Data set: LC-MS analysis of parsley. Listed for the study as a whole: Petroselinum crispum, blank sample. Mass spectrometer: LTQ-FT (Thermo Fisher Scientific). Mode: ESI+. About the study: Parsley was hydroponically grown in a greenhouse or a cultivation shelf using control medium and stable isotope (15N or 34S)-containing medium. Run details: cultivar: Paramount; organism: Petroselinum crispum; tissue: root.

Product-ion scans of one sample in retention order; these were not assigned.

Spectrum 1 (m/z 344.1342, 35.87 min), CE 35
#MZ,rel_int
146.934,644
164.974,999
180.085,117
181.985,94
280.149,22
308.864,197
326.152,35
327.105,40

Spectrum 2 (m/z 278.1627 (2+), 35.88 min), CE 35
#MZ,rel_int
176.997,890
216.247,37
235.190,21
260.123,22
379.298,999

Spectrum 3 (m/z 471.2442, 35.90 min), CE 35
#MZ,rel_int
263.258,246
280.163,218
303.214,612
304.116,165
309.166,176
323.343,245
379.427,423
383.473,270
409.031,165
427.448,290
433.278,272
443.332,166
453.337,999
462.433,467

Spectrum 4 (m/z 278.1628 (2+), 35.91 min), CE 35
#MZ,rel_int
177.043,907
216.107,32
235.229,26
260.160,25
379.299,999

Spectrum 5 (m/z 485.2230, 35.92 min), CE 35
#MZ,rel_int
296.155,117
309.098,82
320.924,93
325.146,185
340.065,80
382.273,68
409.356,69
412.306,128
450.374,128
451.324,155
456.123,69
463.958,72
468.296,398
469.356,999

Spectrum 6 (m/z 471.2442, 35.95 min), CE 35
#MZ,rel_int
256.913,130
265.143,143
275.213,187
303.148,89
305.336,96
309.112,196
323.080,130
346.858,130
367.065,153
379.068,121
387.270,288
453.185,999
454.165,118
461.744,439

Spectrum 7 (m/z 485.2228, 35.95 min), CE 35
#MZ,rel_int
170.103,138
178.890,95
324.300,159
325.343,95
357.775,110
379.360,75
380.174,148
398.321,99
439.246,82
441.020,60
449.263,62
451.367,114
468.327,898
469.376,999

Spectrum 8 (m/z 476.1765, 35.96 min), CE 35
#MZ,rel_int
148.053,249
149.922,226
165.069,613
207.065,188
243.177,213
279.242,656
280.185,212
296.011,151
303.167,529
310.010,163
348.343,197
421.792,200
445.268,277
459.428,999

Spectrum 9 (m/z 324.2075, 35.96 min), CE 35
#MZ,rel_int
212.111,37
268.136,999

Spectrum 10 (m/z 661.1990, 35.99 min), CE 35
#MZ,rel_int
201.075,98
237.079,999
322.278,199
327.195,93
345.010,70
381.277,54
410.196,51
467.222,216
484.493,145
485.211,188
528.358,75
637.320,63
643.074,235
644.076,117

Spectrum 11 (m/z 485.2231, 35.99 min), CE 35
#MZ,rel_int
177.138,35
251.105,47
325.216,41
330.979,41
341.107,50
358.233,53
381.173,38
412.400,118
440.465,53
443.444,131
468.230,63
469.330,999
470.227,49
477.770,141

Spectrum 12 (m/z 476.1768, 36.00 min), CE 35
#MZ,rel_int
165.052,999
189.134,269
243.307,470
280.245,590
295.958,217
296.926,265
310.067,382
326.734,433
327.723,497
329.370,302
352.700,244
386.062,243
431.098,469
459.253,490

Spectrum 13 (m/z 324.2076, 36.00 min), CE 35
#MZ,rel_int
212.034,36
268.114,999

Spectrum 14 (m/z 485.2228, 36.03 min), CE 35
#MZ,rel_int
146.848,573
234.187,125
259.152,97
291.068,113
305.268,247
308.765,249
316.180,133
320.879,831
322.860,143
338.947,999
410.149,176
449.163,109
454.426,137
467.411,302

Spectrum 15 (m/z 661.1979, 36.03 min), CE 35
#MZ,rel_int
237.043,999
278.914,93
322.330,91
327.277,92
345.299,123
431.108,86
449.232,134
482.984,61
484.241,78
485.106,92
599.706,73
640.654,62
642.345,85
643.364,207

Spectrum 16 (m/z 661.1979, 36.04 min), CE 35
#MZ,rel_int
237.074,801
238.072,999
279.245,188
370.934,182
385.163,110
396.487,148
406.767,166
484.869,155
486.319,140
556.541,223
569.543,142
578.850,179
599.582,156
644.505,421

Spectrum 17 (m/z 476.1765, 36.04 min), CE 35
#MZ,rel_int
165.107,260
189.025,222
261.209,262
280.110,857
309.187,391
310.014,524
327.902,492
373.459,225
396.281,235
431.117,215
432.143,237
446.702,264
459.262,999
465.857,432

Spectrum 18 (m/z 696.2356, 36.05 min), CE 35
#MZ,rel_int
237.166,235
381.959,107
388.083,45
424.970,45
484.960,191
519.406,83
520.286,74
615.210,56
630.419,66
660.461,71
661.122,999
663.157,81
677.414,59
678.370,210

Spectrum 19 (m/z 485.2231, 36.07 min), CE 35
#MZ,rel_int
146.839,173
195.177,170
305.111,477
309.006,436
320.945,999
321.683,134
338.826,950
407.264,96
425.866,151
441.451,197
466.341,105
467.320,646
475.789,151
476.983,99

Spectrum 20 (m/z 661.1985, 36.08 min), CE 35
#MZ,rel_int
237.077,999
279.216,89
345.342,132
403.699,60
431.262,48
448.030,55
449.214,67
485.129,151
532.373,55
606.984,59
625.251,44
639.042,45
642.430,322
643.536,67

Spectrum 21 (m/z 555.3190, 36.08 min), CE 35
#MZ,rel_int
177.013,28
234.091,265
305.274,822
322.246,25
509.007,30
537.434,999

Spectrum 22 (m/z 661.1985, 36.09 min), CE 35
#MZ,rel_int
237.048,999
238.021,601
271.110,96
344.782,113
420.045,143
449.135,190
500.306,223
519.574,155
522.237,98
583.268,102
597.304,102
643.674,205
644.343,190
647.472,155

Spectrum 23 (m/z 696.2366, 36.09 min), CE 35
#MZ,rel_int
236.965,165
430.186,27
485.007,113
500.512,29
540.570,29
543.336,43
593.898,34
631.425,54
647.919,36
650.287,36
661.068,999
678.163,102
679.389,42
685.374,51

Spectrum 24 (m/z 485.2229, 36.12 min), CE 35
#MZ,rel_int
146.983,394
165.091,77
299.231,104
305.286,249
308.917,393
320.174,225
320.894,999
338.311,191
338.923,974
407.335,90
425.385,118
466.276,173
467.371,799
470.314,84

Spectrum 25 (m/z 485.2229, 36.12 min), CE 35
#MZ,rel_int
310.000,92
320.865,170
321.676,115
324.388,334
338.922,316
340.078,131
393.129,86
404.088,115
409.474,66
442.381,68
448.322,87
450.188,162
467.679,320
468.337,999

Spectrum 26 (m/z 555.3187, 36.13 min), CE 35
#MZ,rel_int
177.070,35
233.228,26
234.098,249
291.238,39
305.203,941
322.355,31
508.993,45
537.410,999

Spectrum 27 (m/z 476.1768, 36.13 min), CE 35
#MZ,rel_int
147.083,172
165.076,999
189.134,330
206.959,133
242.942,263
260.092,141
261.281,158
279.067,708
307.104,103
308.957,228
326.724,308
347.161,109
458.200,438
467.020,145

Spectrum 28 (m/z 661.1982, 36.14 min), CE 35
#MZ,rel_int
237.122,999
238.073,321
430.150,71
431.238,101
450.333,66
467.880,118
480.845,116
483.061,79
485.213,113
499.717,132
596.877,75
608.543,70
644.259,244
654.011,94

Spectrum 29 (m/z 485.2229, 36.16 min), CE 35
#MZ,rel_int
251.244,116
254.151,150
306.218,344
308.924,111
310.045,89
321.815,472
324.194,236
335.369,179
339.025,690
340.087,435
357.167,95
424.358,100
466.362,105
468.268,999

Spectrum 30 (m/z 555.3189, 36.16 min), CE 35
#MZ,rel_int
177.105,44
233.264,22
234.151,264
305.203,970
509.193,51
537.364,999
538.182,21

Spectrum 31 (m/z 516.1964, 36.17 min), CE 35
#MZ,rel_int
230.920,66
248.949,53
275.137,46
292.240,126
304.888,82
310.168,198
354.190,71
387.252,104
388.986,71
407.093,99
424.861,126
443.248,480
455.336,133
472.303,999

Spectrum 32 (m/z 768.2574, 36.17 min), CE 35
#MZ,rel_int
231.063,78
248.954,80
357.058,61
374.950,230
391.021,137
393.023,486
408.980,82
410.883,999
508.157,49
570.913,190
675.721,46
722.385,81
749.258,43
752.473,67

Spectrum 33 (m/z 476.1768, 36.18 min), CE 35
#MZ,rel_int
147.131,245
164.801,366
269.154,232
271.977,270
279.134,196
308.978,376
329.047,214
347.328,335
355.039,589
389.390,315
414.229,288
440.377,300
457.967,999
467.081,322

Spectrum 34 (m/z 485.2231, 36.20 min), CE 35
#MZ,rel_int
146.910,286
252.189,89
320.825,954
322.228,741
335.198,254
339.082,999
339.927,310
379.354,88
384.178,121
448.777,102
451.244,95
464.233,102
467.341,242
468.143,545

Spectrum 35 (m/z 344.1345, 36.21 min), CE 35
#MZ,rel_int
146.934,634
164.944,999
180.008,120
181.950,95
308.972,169
326.265,21

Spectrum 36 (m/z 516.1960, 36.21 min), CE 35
#MZ,rel_int
231.023,55
292.218,137
305.018,94
310.255,138
354.267,62
387.240,90
388.961,56
407.075,100
424.416,41
425.025,136
443.260,468
455.275,93
472.285,999
498.246,34

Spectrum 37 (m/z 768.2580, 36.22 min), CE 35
#MZ,rel_int
231.067,260
375.127,149
391.190,287
392.922,999
409.115,52
410.815,933
544.382,48
571.186,89
572.781,75
599.922,63
621.161,39
698.815,107
719.562,48
749.288,50

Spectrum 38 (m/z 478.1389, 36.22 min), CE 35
#MZ,rel_int
149.040,28
166.040,72
184.061,37
211.990,999
230.013,341
236.109,42
316.294,52
374.213,32
392.199,201
398.356,33
416.214,48
434.209,221
442.140,74
460.255,200

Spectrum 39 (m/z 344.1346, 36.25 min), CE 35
#MZ,rel_int
146.933,665
164.954,999
180.011,124
181.897,101
309.130,137
326.301,27

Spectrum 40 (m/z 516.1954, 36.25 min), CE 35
#MZ,rel_int
230.994,126
249.109,35
275.235,52
292.225,133
304.929,138
310.201,191
354.265,75
387.311,126
389.010,85
406.930,207
424.857,209
443.281,491
455.299,116
472.307,999

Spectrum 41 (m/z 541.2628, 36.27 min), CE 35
#MZ,rel_int
438.324,400
456.203,999

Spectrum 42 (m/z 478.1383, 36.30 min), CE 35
#MZ,rel_int
149.009,34
166.084,117
184.122,38
212.023,999
230.104,329
236.140,43
254.172,56
389.316,40
392.234,191
398.347,37
416.266,66
434.351,216
442.279,67
460.227,175

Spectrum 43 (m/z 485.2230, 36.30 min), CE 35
#MZ,rel_int
320.911,69
324.867,243
336.116,87
337.294,81
340.307,280
358.122,226
399.360,81
404.917,185
423.084,59
441.002,186
442.847,128
451.390,75
464.289,63
469.306,999

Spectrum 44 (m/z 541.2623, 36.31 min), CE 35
#MZ,rel_int
248.133,20
438.320,427
456.187,999
523.234,22

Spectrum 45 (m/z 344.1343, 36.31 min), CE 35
#MZ,rel_int
146.917,654
165.057,999
179.998,116
181.936,66
308.930,220
325.242,31
326.397,61
335.298,28

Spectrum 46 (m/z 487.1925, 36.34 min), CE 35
#MZ,rel_int
211.911,136
268.988,170
325.223,252
336.190,208
358.183,365
440.234,161
441.176,661
443.254,262
457.434,118
469.464,999
470.302,494
475.939,613
477.697,231
478.372,460

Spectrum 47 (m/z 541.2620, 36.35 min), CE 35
#MZ,rel_int
248.235,20
438.357,450
456.178,999
523.323,29

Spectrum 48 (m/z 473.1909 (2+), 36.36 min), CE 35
#MZ,rel_int
182.080,84
195.094,58
212.174,64
367.826,144
416.213,179
441.545,133
450.280,307
450.907,63
456.053,630
456.809,82
464.273,798
464.913,999
734.152,56
764.315,58

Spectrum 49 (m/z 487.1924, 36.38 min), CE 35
#MZ,rel_int
325.313,126
336.285,209
336.983,109
358.255,287
363.120,161
383.167,222
400.781,398
439.087,118
440.931,143
442.392,229
451.076,287
456.779,118
465.337,222
469.304,999

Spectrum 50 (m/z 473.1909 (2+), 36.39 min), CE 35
#MZ,rel_int
182.068,57
195.107,40
367.895,47
416.257,144
435.298,33
441.502,69
450.298,252
456.061,347
456.863,64
464.585,999
465.399,96
553.241,40
734.350,45
764.416,58

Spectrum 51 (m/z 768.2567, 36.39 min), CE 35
#MZ,rel_int
230.916,358
253.298,95
305.319,77
323.017,136
374.782,283
390.979,397
392.936,999
411.361,226
502.044,86
510.320,90
516.929,140
552.889,118
655.248,160
723.048,238

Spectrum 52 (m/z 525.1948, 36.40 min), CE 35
#MZ,rel_int
233.851,50
248.175,54
275.254,58
307.271,21
393.273,999
447.258,183
481.387,21
506.406,59
507.373,142
515.654,21
516.854,34

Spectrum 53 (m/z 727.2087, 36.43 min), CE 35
#MZ,rel_int
271.154,907
313.177,41
367.015,21
379.106,20
414.950,50
433.164,640
457.225,31
565.185,999
595.063,105
709.061,112

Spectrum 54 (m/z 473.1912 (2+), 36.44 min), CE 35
#MZ,rel_int
182.007,36
212.087,46
367.828,60
416.343,160
441.622,93
450.349,162
455.521,86
456.214,172
456.851,34
464.525,999
465.447,39
553.276,33
734.363,43
764.353,74

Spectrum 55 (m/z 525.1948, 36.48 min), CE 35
#MZ,rel_int
234.122,27
247.911,24
363.136,24
393.270,999
447.073,40
461.197,30
481.397,29
498.401,24
507.310,85

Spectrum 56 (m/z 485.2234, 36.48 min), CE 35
#MZ,rel_int
286.254,52
293.142,63
322.180,35
329.132,82
333.236,88
335.273,999
337.066,41
385.360,59
407.275,70
424.307,45
441.374,108
466.472,399
467.312,487
468.369,52

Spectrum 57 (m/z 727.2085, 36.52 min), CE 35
#MZ,rel_int
271.115,992
367.050,28
403.124,22
415.114,49
433.097,625
565.085,999
577.161,46
595.187,142
708.634,37
709.341,73

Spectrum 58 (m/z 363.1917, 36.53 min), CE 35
#MZ,rel_int
187.157,46
234.117,951
303.201,999

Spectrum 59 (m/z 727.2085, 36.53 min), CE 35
#MZ,rel_int
271.058,999
272.159,117
313.208,25
337.224,36
403.213,58
415.220,63
433.063,636
434.202,126
565.114,925
566.149,260
595.242,148
596.233,37
709.174,44
710.305,31

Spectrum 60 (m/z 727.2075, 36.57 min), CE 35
#MZ,rel_int
271.062,985
272.159,139
313.139,31
367.224,35
403.199,31
415.225,47
433.129,609
434.254,123
565.109,999
566.195,276
577.309,28
595.224,130
596.208,44
709.060,56
